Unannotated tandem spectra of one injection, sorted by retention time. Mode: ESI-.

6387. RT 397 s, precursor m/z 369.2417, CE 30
top, 50-100%	323.1550, 168.9902
high, 15-50%	115.0538, 75.9635, 202.1048

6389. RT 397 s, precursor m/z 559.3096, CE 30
top, 50-100%	391.2342, 149.2778, 111.2785, 224.2990, 118.3749, 66.8616, 139.0211, 461.3316

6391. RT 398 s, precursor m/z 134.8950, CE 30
top, 50-100%	134.8951
low, 0-4%	134.8686, 134.9393, 134.9222, 134.9163

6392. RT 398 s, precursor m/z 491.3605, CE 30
top, 50-100%	433.2642
mid, 4-15%	434.2661
low, 0-4%	433.2025, 293.3550

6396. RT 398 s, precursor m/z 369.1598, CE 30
top, 50-100%	168.9898, 323.1561, 323.3332
high, 15-50%	209.0691, 212.7628, 204.0220, 138.8185, 183.2241

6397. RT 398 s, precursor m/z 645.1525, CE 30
top, 50-100%	627.5203, 512.1686
high, 15-50%	511.1729, 399.0812, 513.1699, 479.1115, 339.0611, 508.3197, 86.9821, 69.0283

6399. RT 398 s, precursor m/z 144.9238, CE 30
top, 50-100%	100.9339
mid, 4-15%	88.3749, 74.9516, 103.4869, 46.4265

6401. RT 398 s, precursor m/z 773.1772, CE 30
top, 50-100%	281.2492
high, 15-50%	116.9288, 283.2652, 196.8954, 487.0959, 640.9998, 567.1219, 467.0890, 507.1027
mid, 4-15%	282.2524, 587.1276, 309.2801, 527.1064, 427.0753, 447.0821, 168.0439, 546.4898, 547.1149, 407.0722, 101.0248, 508.2745, 387.0606, 284.2686, 279.2334, 100.9612
low, 0-4%	642.0024, 117.9296, 89.0247

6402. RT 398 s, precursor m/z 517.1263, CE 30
top, 50-100%	384.1230, 385.1207
high, 15-50%	383.1226, 470.2159, 347.0112, 339.2343, 322.0310

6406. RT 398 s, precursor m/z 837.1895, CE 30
top, 50-100%	531.1030, 551.1094, 571.1146, 611.1282, 511.0947, 631.1349, 491.0903, 471.0814
high, 15-50%	591.1237, 451.0743, 283.2633, 116.9288, 431.0712, 241.2178, 411.0630, 651.1418, 786.6597, 819.3163
mid, 4-15%	242.2207, 532.1077, 152.9967, 512.1006, 552.1128, 168.0435, 785.6614, 722.2474, 723.2398, 281.2494

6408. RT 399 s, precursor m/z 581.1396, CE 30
top, 50-100%	535.1429, 303.2547, 273.0197, 79.9264, 139.8453

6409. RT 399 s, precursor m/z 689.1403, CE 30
top, 50-100%	388.9682
high, 15-50%	503.0545
mid, 4-15%	253.2179, 389.9675, 255.2344, 241.2170, 504.0578
low, 0-4%	78.9596, 254.2229, 388.9026, 393.3136, 521.0670, 110.9857, 652.5873, 682.4497, 286.7009

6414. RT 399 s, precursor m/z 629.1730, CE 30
top, 50-100%	461.0989, 583.3007
high, 15-50%	462.0992
mid, 4-15%	575.1883, 584.3106
low, 0-4%	329.0044, 193.8385

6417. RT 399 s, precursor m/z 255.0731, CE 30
top, 50-100%	186.0362, 132.9263, 213.0289, 104.0096

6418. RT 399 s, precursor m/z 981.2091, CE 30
top, 50-100%	675.1245, 595.0927, 509.0605, 655.1097, 279.2349, 529.0676, 615.1017, 489.0572, 255.2350, 511.0573, 281.2424, 715.1299, 589.0885
high, 15-50%	549.0718, 929.1614, 507.4007, 424.3112

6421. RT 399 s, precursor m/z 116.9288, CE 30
top, 50-100%	116.9289
low, 0-4%	99.9260

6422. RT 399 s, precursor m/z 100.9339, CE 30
top, 50-100%	100.9339
low, 0-4%	73.0298, 85.9762

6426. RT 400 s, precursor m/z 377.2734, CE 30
top, 50-100%	96.0614, 109.7271, 73.5070

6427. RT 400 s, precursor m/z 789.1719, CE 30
top, 50-100%	281.2492, 283.2644, 116.9289, 612.2819, 613.2780, 771.4069, 770.3955, 152.9964
high, 15-50%	279.2347, 419.2589, 454.1582, 255.2317, 437.2682, 216.0455, 554.4073, 297.7700

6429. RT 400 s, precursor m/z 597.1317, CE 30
top, 50-100%	551.3096
mid, 4-15%	506.3252, 552.3128, 464.2799, 493.2309, 419.0537
low, 0-4%	419.2705, 470.2186, 465.2771, 469.2116

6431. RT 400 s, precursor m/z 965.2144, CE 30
top, 50-100%	639.1202, 619.1138, 659.1271, 599.1074, 679.1335, 579.1014, 699.1397, 559.0952, 719.1481
high, 15-50%	539.0887, 739.1552, 519.0829, 759.1570, 499.0775, 479.0682
mid, 4-15%	620.1194, 660.1313, 640.1264, 600.1137, 680.1401, 459.0635, 580.1056, 116.9288, 700.1436, 439.0543, 560.1011, 720.1497, 455.0830

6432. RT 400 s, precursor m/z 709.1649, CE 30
top, 50-100%	583.3075, 541.2551, 523.1166, 388.9688, 443.0895, 463.0942, 383.0697
high, 15-50%	389.9666, 424.3570, 423.0814, 403.0769, 655.3279, 503.1122, 390.9718, 554.0789, 483.1058, 274.8820, 416.2956, 228.9922, 84.0290

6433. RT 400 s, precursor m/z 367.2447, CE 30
top, 50-100%	349.1692, 60.0163, 148.1837

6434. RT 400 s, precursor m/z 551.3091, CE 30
top, 50-100%	551.3097
mid, 4-15%	493.2294
low, 0-4%	494.2328, 391.2270, 511.2429, 404.4270

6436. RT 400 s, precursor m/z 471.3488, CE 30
top, 50-100%	471.3487
low, 0-4%	61.9885

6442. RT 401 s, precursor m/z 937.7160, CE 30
top, 50-100%	116.9289, 112.4713
high, 15-50%	631.6981, 683.6435, 181.4448, 303.5401, 105.6160

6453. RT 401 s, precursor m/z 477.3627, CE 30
top, 50-100%	477.3691
mid, 4-15%	96.9608, 53.0415
low, 0-4%	53.0351, 366.4040, 372.8933

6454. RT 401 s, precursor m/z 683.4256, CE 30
top, 50-100%	505.3217, 383.3539
high, 15-50%	426.3957, 438.3962, 337.3489, 255.2328, 384.3579, 267.2328, 382.3699, 506.3235
mid, 4-15%	427.3997, 439.4002, 408.3831, 284.2586, 365.3442, 338.3521, 664.6246, 424.3802
low, 0-4%	88.0407, 646.6153, 647.6208, 378.3764, 316.2879, 390.3748, 308.2603, 72.0455, 409.3888, 269.2468

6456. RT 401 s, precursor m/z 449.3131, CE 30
top, 50-100%	271.0330
high, 15-50%	269.0344, 159.0856, 221.0859, 270.0352, 414.1885
mid, 4-15%	449.3168, 393.1993, 331.2676, 334.9765, 272.0359, 355.3060

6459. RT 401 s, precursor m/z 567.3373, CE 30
top, 50-100%	471.3493
mid, 4-15%	472.3513, 175.1168
low, 0-4%	567.3409, 312.9499, 178.8213, 471.2850

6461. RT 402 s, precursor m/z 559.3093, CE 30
top, 50-100%	391.2354
mid, 4-15%	392.2368, 523.3376, 524.3463, 112.8416, 191.8948, 116.9287, 125.8957

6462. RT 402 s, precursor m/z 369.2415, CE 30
top, 50-100%	323.3322, 168.9905, 323.1570

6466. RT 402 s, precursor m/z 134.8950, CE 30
top, 50-100%	134.8951
low, 0-4%	134.8685, 134.9221, 134.0479, 134.9397, 134.9163

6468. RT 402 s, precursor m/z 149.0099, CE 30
top, 50-100%	149.0100
low, 0-4%	41.9987, 106.0054, 93.0020, 74.9911

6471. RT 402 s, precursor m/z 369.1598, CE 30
top, 50-100%	323.3341, 168.9905, 323.1563
high, 15-50%	209.0683, 187.8874

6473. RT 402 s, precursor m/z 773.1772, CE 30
top, 50-100%	281.2493
high, 15-50%	283.2653, 116.9289
mid, 4-15%	508.2817, 282.2524, 641.0008, 196.8960, 309.2810, 168.0436, 178.8850, 567.1208, 277.2188, 546.4894, 587.1268, 487.0955, 101.0248, 509.2840, 134.8953, 89.0247, 467.0897, 507.1027, 284.2688, 447.0770
low, 0-4%	427.0763, 527.1080, 136.8926, 407.0704, 197.8964

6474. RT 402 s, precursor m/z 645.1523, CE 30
top, 50-100%	627.5215
high, 15-50%	512.1675, 513.1706, 511.1723
mid, 4-15%	255.2343, 96.9609, 359.0712, 338.1381, 120.0299, 458.7408

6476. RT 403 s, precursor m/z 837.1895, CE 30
top, 50-100%	551.1092, 531.1025, 571.1135, 631.1347, 511.0959, 241.2177, 491.0878, 471.0821, 283.2639, 611.1281, 116.9289, 786.6591
high, 15-50%	591.1205, 451.0746, 242.2223, 785.6595, 241.0128, 281.2496, 269.2490, 152.9967, 431.0688, 284.2677, 282.2524, 722.2463, 168.0436, 651.1340, 818.3183, 255.2336

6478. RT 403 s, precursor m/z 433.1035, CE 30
top, 50-100%	91.0222, 117.8549, 110.1413, 72.9945, 72.9999

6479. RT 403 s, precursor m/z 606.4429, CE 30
top, 50-100%	606.4420
mid, 4-15%	96.9601
low, 0-4%	531.4070, 305.7846, 492.2461, 216.8393, 297.1161

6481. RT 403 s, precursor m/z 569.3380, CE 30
top, 50-100%	391.2348
mid, 4-15%	392.2372, 523.3325
low, 0-4%	505.3226, 472.3526

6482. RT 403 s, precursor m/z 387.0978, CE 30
top, 50-100%	327.1790, 57.8919, 318.8066, 365.9401, 198.1360

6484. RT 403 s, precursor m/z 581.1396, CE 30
top, 50-100%	535.1328
high, 15-50%	182.8887, 117.8896, 525.5025, 241.0254

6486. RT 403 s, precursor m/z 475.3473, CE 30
top, 50-100%	475.3472
low, 0-4%	96.9603, 343.0728, 431.1935

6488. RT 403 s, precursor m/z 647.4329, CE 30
top, 50-100%	647.4316
high, 15-50%	255.2335, 604.4285
mid, 4-15%	529.3946, 388.9680, 152.9963, 469.2128, 346.9205, 628.5230, 515.5679, 71.9384, 78.9590
low, 0-4%	461.0127, 583.3030, 629.5276, 605.4286, 391.2238, 586.4153, 389.9669, 527.5593, 409.2370, 269.2494, 503.0551, 241.2174, 530.3967, 96.9606, 256.2367, 470.2148

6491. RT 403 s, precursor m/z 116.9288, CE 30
top, 50-100%	116.9289
low, 0-4%	99.9261

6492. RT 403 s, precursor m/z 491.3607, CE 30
top, 50-100%	433.2644
mid, 4-15%	434.2669
low, 0-4%	96.9603, 445.3543, 175.1155, 433.2047, 447.0277

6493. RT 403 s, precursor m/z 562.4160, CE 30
top, 50-100%	562.4159
low, 0-4%	384.1221, 96.9602, 383.1215, 517.3987, 385.1188

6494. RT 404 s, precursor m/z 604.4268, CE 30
top, 50-100%	604.4267
low, 0-4%	96.9603

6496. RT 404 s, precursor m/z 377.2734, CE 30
top, 50-100%	162.3240, 51.8719, 51.2522, 166.2160, 190.9673, 186.4247, 80.6669, 67.5288

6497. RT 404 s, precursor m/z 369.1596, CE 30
top, 50-100%	323.3352, 236.0665, 324.3401
high, 15-50%	220.2115

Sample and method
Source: Staphylococcus xylosus
Instrument: Thermo Orbitrap Exploris 120
Material: sterilized milk culture
Group: psychrophile
Method: negative ion mode
Treatment: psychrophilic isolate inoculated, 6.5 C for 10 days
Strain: isolate E63
Sample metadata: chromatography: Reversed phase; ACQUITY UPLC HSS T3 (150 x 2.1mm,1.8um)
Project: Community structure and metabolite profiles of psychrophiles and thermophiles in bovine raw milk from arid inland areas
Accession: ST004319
